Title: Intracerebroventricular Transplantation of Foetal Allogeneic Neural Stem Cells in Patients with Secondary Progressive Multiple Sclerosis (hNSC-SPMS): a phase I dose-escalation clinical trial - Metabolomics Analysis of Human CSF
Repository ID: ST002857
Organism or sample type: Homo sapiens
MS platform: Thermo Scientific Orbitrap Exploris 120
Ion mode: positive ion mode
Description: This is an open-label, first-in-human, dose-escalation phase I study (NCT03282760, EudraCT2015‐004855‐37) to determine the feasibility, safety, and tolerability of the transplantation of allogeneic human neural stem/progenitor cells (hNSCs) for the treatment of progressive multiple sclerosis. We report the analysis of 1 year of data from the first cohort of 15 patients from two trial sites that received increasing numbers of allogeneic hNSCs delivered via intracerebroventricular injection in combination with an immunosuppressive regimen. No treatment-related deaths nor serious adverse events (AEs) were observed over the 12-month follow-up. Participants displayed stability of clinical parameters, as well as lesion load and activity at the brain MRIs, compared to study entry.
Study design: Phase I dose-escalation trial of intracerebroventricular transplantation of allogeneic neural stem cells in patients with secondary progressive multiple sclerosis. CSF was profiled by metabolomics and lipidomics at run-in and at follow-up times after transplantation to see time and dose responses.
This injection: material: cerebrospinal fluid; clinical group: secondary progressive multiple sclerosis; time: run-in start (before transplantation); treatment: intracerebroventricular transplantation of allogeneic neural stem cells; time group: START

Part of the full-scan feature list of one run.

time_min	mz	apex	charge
2.80	782.5692	6.2e6	1
2.80	804.5520	4.4e6	1
2.80	806.5681	3.5e6	1
2.80	81.0448	2.7e6	-
2.80	725.5574	1.4e6	1
2.80	703.5754	1.4e6	-
2.80	113.0711	1.1e6	-
2.80	124.0871	9.9e5	-
2.80	848.5392	8.8e5	1
2.80	830.5681	8.1e5	1
2.80	114.0735	7.9e5	-
2.80	487.3608	1.5e6	1
2.80	403.2328	9.5e5	1
2.81	338.3418	3.6e7	1
2.82	851.2522	8.2e6	-
2.82	853.2501	3.3e6	-
2.82	443.3345	2.0e6	1
2.82	425.2148	1.5e6	1
2.82	103.9555	1.2e6	-
2.83	331.2844	4.1e6	1
2.83	313.2738	2.8e6	1
2.83	399.3081	1.4e6	1
2.84	145.9855	3.1e6	-
2.84	103.9556	1.7e6	-
2.84	355.2820	8.9e5	-
2.84	105.9537	8.2e5	-
2.85	149.0448	9.9e5	-
2.86	582.2077	4.0e6	1
2.86	503.1078	2.3e6	1
2.86	575.1060	1.8e6	1
2.87	559.1314	4.7e8	1
2.87	519.1392	5.9e7	1
2.87	537.1499	3.5e7	1
2.87	563.1253	1.5e7	1
2.87	558.1698	7.6e6	-
2.87	297.0825	3.4e6	1
2.87	167.0555	3.0e6	-
2.87	627.1197	2.9e6	1
2.87	149.0449	2.1e6	-
2.87	190.0714	2.1e6	-
2.87	224.0634	1.4e6	-
2.87	523.1328	1.3e6	1
2.87	375.0949	1.2e6	-
2.87	544.1091	8.2e5	1
2.87	554.1764	3.0e8	1
2.87	371.1014	1.3e8	1
2.87	355.0700	9.4e6	1
2.87	223.0636	9.4e6	1
2.87	445.1203	3.7e6	1
2.87	248.0590	2.6e6	1
2.87	299.0618	2.1e6	-
2.87	581.1139	1.9e6	1
2.87	281.0521	1.3e6	-
2.87	177.0397	1.1e6	-
2.87	315.0931	8.4e5	-
2.88	121.9663	2.5e6	-
2.89	425.2148	1.6e6	-
2.91	353.2663	1.7e6	1
2.91	331.2844	7.2e6	1
2.91	313.2738	3.7e6	1
2.93	709.1487	6.8e6	1
2.93	704.1935	4.4e6	1
2.93	103.9554	1.6e6	-
2.93	105.9536	8.1e5	-
2.94	144.9822	6.8e7	1
2.94	121.9663	3.3e6	1
2.94	485.1128	1.8e6	-
2.95	105.9536	8.2e5	-
2.96	338.3419	3.9e6	1
2.99	709.1488	2.6e6	1
2.99	704.1935	2.5e6	1
3.00	403.2327	9.5e5	-
3.01	103.9555	1.6e6	-
3.04	630.1745	4.4e6	1
3.04	635.1299	1.9e6	1
3.04	595.1373	9.5e5	1
3.04	703.1173	7.9e5	1
3.06	644.1902	9.3e5	1
3.07	103.9554	1.4e6	-
3.11	494.1731	6.5e6	1
3.11	499.1285	6.1e6	1
3.11	477.1464	1.4e6	1
3.11	445.1202	4.2e6	1
3.12	74.0964	2.2e6	-
3.12	103.9554	1.4e6	-
3.20	90.9768	1.0e6	-
3.21	614.1432	1.7e6	1
3.21	619.0986	1.5e6	1
3.24	642.2109	6.7e6	1
3.24	647.1664	3.9e6	1
3.24	359.3157	1.8e6	1
3.24	341.3051	8.9e5	1
3.26	690.1413	1.3e6	1
3.27	103.9555	8.2e5	-
3.27	145.9855	1.5e6	-
3.27	702.2141	1.2e6	1
3.30	355.0699	4.8e6	-
3.30	297.0824	1.4e6	-
3.30	619.0991	1.0e6	1
3.31	633.1503	3.2e8	1
3.31	371.1013	2.0e7	1
3.31	223.0637	1.9e7	1
3.31	593.1581	1.8e7	1
3.31	445.1202	8.4e6	1
3.31	656.2265	3.6e6	1
3.31	224.0633	2.7e6	1
3.31	701.1379	2.0e6	1
3.31	655.1326	1.7e6	1
3.31	248.0589	1.6e6	1
3.31	577.1272	1.4e6	1
3.31	389.1119	1.3e6	1
3.31	356.0690	1.0e6	1
3.31	649.1248	1.0e6	1
3.31	357.0668	7.9e5	-
3.31	628.1952	2.4e8	1
3.31	611.1687	6.5e6	1
3.31	241.0742	1.9e6	1
3.32	614.1441	9.5e5	-
3.35	785.1466	2.3e6	1
3.38	359.3157	1.4e6	1
3.38	857.1861	4.9e6	1
3.39	783.1675	3.7e6	1
3.39	778.2121	3.1e6	1
3.39	852.2309	2.9e6	1
3.40	145.9855	1.4e6	-
3.41	121.9663	1.4e6	-
3.45	762.1808	1.1e6	1
3.47	912.1978	8.5e5	1
3.54	931.2248	2.5e6	-
3.54	716.2298	1.9e6	1
3.55	721.1852	1.2e6	1
3.55	785.1467	8.8e5	1
3.56	113.0711	8.0e5	-
3.58	929.2260	3.5e6	1
3.58	932.2244	1.4e6	-
3.58	924.2706	4.5e6	1
3.60	90.9768	1.1e6	-
3.63	704.1934	1.1e6	1
3.63	709.1488	1.1e6	1
3.68	785.1490	1.8e6	1
3.68	780.1916	8.8e5	-
3.70	776.2328	1.1e8	1
3.70	781.1879	9.9e7	1
3.70	803.1705	1.4e6	1
3.70	355.0700	1.3e6	-
3.70	804.2658	1.2e6	-
3.70	805.2662	1.0e6	1
3.70	741.1959	8.0e6	1
3.70	371.1013	2.8e6	1
3.70	445.1202	1.3e6	1
3.70	520.1390	1.0e6	-
3.70	223.0637	9.7e5	1
3.70	124.0870	1.7e6	-
3.70	113.0711	1.3e6	-
3.71	568.1919	6.8e6	1
3.71	573.1473	5.3e6	1
3.71	519.1391	2.3e6	-
3.71	802.2478	1.1e6	1
3.72	74.0964	2.2e6	-
3.73	81.0448	3.3e6	-
3.73	124.0871	1.1e6	-
3.73	113.0711	9.4e5	1
3.73	709.1488	2.6e6	1
3.73	704.1934	2.2e6	1
3.73	669.1563	1.1e6	1
3.74	785.1474	1.3e6	1
3.74	780.1927	1.1e6	-
3.76	103.9555	1.1e6	-
3.76	595.2226	9.0e5	1
3.78	425.2148	2.9e6	1
3.78	559.1317	2.1e6	1
3.78	633.1507	2.1e6	1
3.78	485.1128	9.8e5	1
3.78	792.5521	8.8e5	2
3.78	543.1004	1.3e6	1
3.78	832.5837	1.3e6	1
3.79	780.5520	8.3e6	1
3.79	804.5521	6.3e6	1
3.79	90.9768	5.9e6	-
3.79	430.9138	4.7e6	-
3.79	158.9641	3.4e6	-
3.79	498.9015	2.5e6	-
3.79	828.5522	2.0e6	1
3.79	566.8889	1.8e6	-
3.79	294.9389	1.7e6	-
3.79	848.5394	1.5e6	1
3.79	830.5680	1.2e6	1
3.79	872.5394	1.1e6	1
3.79	634.8766	1.1e6	-
3.79	702.8638	9.4e5	-
3.79	226.9515	1.5e7	1
3.79	782.5694	1.4e7	1
3.79	758.5700	1.3e7	1
3.79	806.5690	6.6e6	1
3.79	760.5864	5.9e6	1
3.79	808.5841	4.5e6	1
3.79	786.6018	4.4e6	1
3.79	362.9264	4.3e6	-
3.79	784.5864	4.3e6	1
3.79	703.5755	3.4e6	1
3.79	247.1666	2.6e6	1
3.79	725.5575	2.2e6	1
3.79	810.6021	2.1e6	1
3.79	538.1450	1.6e6	1
3.79	628.1952	1.4e6	-
3.79	554.1763	1.0e6	1
3.79	794.6061	7.9e5	1
3.79	304.8944	4.5e6	-
3.79	140.0683	9.1e5	-
3.80	144.9822	1.3e8	1
3.80	121.9664	5.2e6	-
3.80	123.9645	3.2e6	-
3.80	103.9556	2.9e6	-
3.80	355.8764	1.6e6	-
3.80	105.9538	1.4e6	-
3.80	209.9460	1.0e6	-
3.80	145.9792	9.6e5	-
3.80	89.5069	1.5e8	-
3.80	141.9587	6.7e7	1
3.80	287.8890	3.8e7	1
3.80	328.9156	2.6e7	1
3.80	118.5278	9.5e6	-
3.80	90.0086	8.4e6	-
3.80	180.9899	8.3e6	1
3.80	88.5092	7.8e6	-
3.80	305.8995	7.5e6	-
3.80	110.5189	5.2e6	-
3.80	77.9988	4.6e6	-
3.80	68.9935	4.5e6	-
3.80	285.8936	4.4e6	-
3.80	185.9834	4.2e6	-
3.80	326.9203	3.1e6	-
3.80	286.8921	3.1e6	-
3.80	183.9857	3.1e6	1
3.80	479.7134	2.7e6	2
3.80	99.0116	2.5e6	-
3.80	359.8189	2.5e6	-
3.80	90.0071	2.4e6	1
3.80	94.0452	2.3e6	-
3.80	327.9186	2.0e6	-
3.80	91.0060	1.9e6	-
3.80	290.8873	1.9e6	-
3.80	142.9592	1.8e6	-
3.80	246.8622	1.6e6	-
3.80	331.9138	1.5e6	-
3.80	493.7292	1.0e6	-
3.80	418.2505	9.8e5	-
3.80	405.8243	9.7e5	-
3.80	157.9739	9.5e5	-
3.80	114.9643	9.3e5	-
3.80	203.0218	8.9e5	-
3.80	107.0200	8.8e5	-
3.80	505.7493	8.5e5	-
3.80	433.8193	8.4e5	-
3.81	110.0202	3.2e8	-
3.81	98.5122	1.8e8	1
3.81	182.9852	1.4e8	1
3.81	154.9902	7.0e7	1
3.81	111.0204	4.4e7	-
3.81	113.9638	3.7e7	1
3.81	110.5218	2.8e7	-
3.81	109.0226	2.0e7	-
3.81	112.0181	1.8e7	-
3.81	159.9692	1.6e7	1
3.81	406.7481	1.4e7	2
3.81	99.0139	1.3e7	-
3.81	205.0172	1.3e7	1
3.81	418.7482	1.1e7	2
3.81	109.5219	1.1e7	-
3.81	97.5146	1.0e7	-
3.81	111.5193	1.0e7	-
3.81	99.5124	9.7e6	-
3.81	130.5334	8.7e6	-
3.81	110.5206	7.1e6	-
3.81	163.9906	6.5e6	1
3.81	181.9883	5.4e6	-
3.81	407.7566	5.3e6	2
3.81	138.9954	5.3e6	-
3.81	131.5336	5.2e6	-
3.81	89.0084	4.7e6	-
3.81	131.9744	4.6e6	-
3.81	139.9880	4.4e6	-
3.81	420.7641	4.3e6	2
3.81	152.9949	4.3e6	-
3.81	186.9810	4.2e6	-
3.81	419.7568	4.1e6	2
3.81	430.7481	4.1e6	2
3.81	100.0114	4.1e6	-
3.81	90.5070	4.1e6	-
3.81	112.5278	3.5e6	-
3.81	139.9634	3.3e6	-
3.81	140.9618	3.2e6	-
3.81	113.0169	2.5e6	-
3.81	491.7134	2.0e6	2
3.81	200.0005	1.7e6	-
3.81	432.7640	1.7e6	2
3.81	132.5313	1.7e6	-
3.81	87.0041	1.6e6	-
3.81	224.0117	1.6e6	-
3.81	109.5243	1.6e6	-
3.81	153.9934	1.5e6	-
3.81	209.0129	1.4e6	-
3.81	405.7504	1.4e6	2
3.81	90.0054	1.4e6	-
3.81	137.9875	1.4e6	-
3.81	392.2586	1.4e6	2
3.81	155.9907	1.4e6	-
3.81	449.7267	1.2e6	2
3.81	478.3298	1.2e6	-
3.81	157.9885	1.2e6	-
3.81	140.9958	1.2e6	-
3.81	503.7133	1.1e6	2
3.81	183.9823	1.0e6	-
3.81	480.7224	1.0e6	2
3.81	105.5202	9.2e5	-
3.81	433.7727	9.0e5	2
3.81	196.0168	8.8e5	-
3.81	184.0015	8.5e5	-
3.81	429.2130	8.5e5	2
3.81	172.0056	8.3e5	-
3.81	98.0138	7.5e6	-
3.81	399.7640	6.3e6	2
3.81	111.5220	3.5e6	-
3.81	99.0127	2.5e6	-
3.81	80.0495	2.2e6	-
3.81	112.9670	1.6e6	-
3.81	336.9096	1.2e6	-
3.81	81.5206	1.2e6	-
3.81	167.0127	1.1e6	-
3.81	122.5473	9.3e5	-
3.81	295.8830	9.2e5	-
3.81	119.0295	8.2e5	-
3.81	125.9864	8.0e5	-
3.82	102.0341	4.0e6	-
3.82	190.9793	3.5e6	1
3.82	130.5218	1.2e6	-
3.82	119.0138	1.2e6	-
3.82	114.0172	5.3e6	-
3.82	93.5040	3.7e6	-
3.82	102.5093	3.4e6	-
3.82	171.9848	2.5e6	-
3.82	103.5078	2.4e6	-
3.82	116.0151	2.1e6	-
3.82	94.5024	2.0e6	-
3.82	149.9528	1.7e6	-
3.82	104.5072	1.4e6	-
3.82	194.9751	1.4e6	-
3.82	173.9817	1.4e6	1
3.82	95.5018	1.3e6	-
3.82	151.9497	9.4e5	-
3.82	115.9642	7.9e5	-
3.83	115.0157	3.6e6	-
3.83	195.9934	8.9e5	-
3.83	343.2858	2.8e6	2
3.83	519.1391	1.1e6	1
3.83	167.9985	1.1e6	-
3.83	223.9884	1.0e6	-
3.87	147.0309	1.1e6	-
3.90	99.5124	3.4e6	-
3.97	90.5070	1.0e6	-
4.00	90.5070	8.4e5	-
4.01	112.5278	1.1e6	-
4.05	68.9935	1.1e6	-
4.08	68.9935	1.2e6	-
4.10	112.5278	8.8e5	-
4.10	99.5124	2.0e6	-
4.11	68.9935	1.1e6	-
4.13	130.9665	1.1e6	-
4.14	68.9935	8.6e5	-
4.14	199.9879	2.0e6	-
4.14	186.9562	2.0e6	-
4.15	158.9613	7.9e6	-
4.15	171.9930	2.3e6	-
4.17	148.9770	9.3e5	-
4.18	176.9719	1.3e6	-
4.21	99.5124	1.9e6	-
4.29	118.0864	9.2e5	-
4.34	118.0864	9.4e5	-
4.40	99.5124	1.8e6	-
4.46	99.5126	1.8e6	-
4.49	99.5126	1.6e6	-
4.55	99.5124	1.7e6	-
4.56	99.5125	1.6e6	-
4.60	99.5124	1.8e6	-
4.62	99.5125	1.6e6	-
4.64	99.5124	1.7e6	-
4.67	99.5126	1.5e6	-
4.73	99.5126	1.6e6	-
4.77	99.5124	1.8e6	-
4.85	99.5124	1.7e6	-
4.86	99.5126	1.5e6	-
4.98	99.5126	1.5e6	-
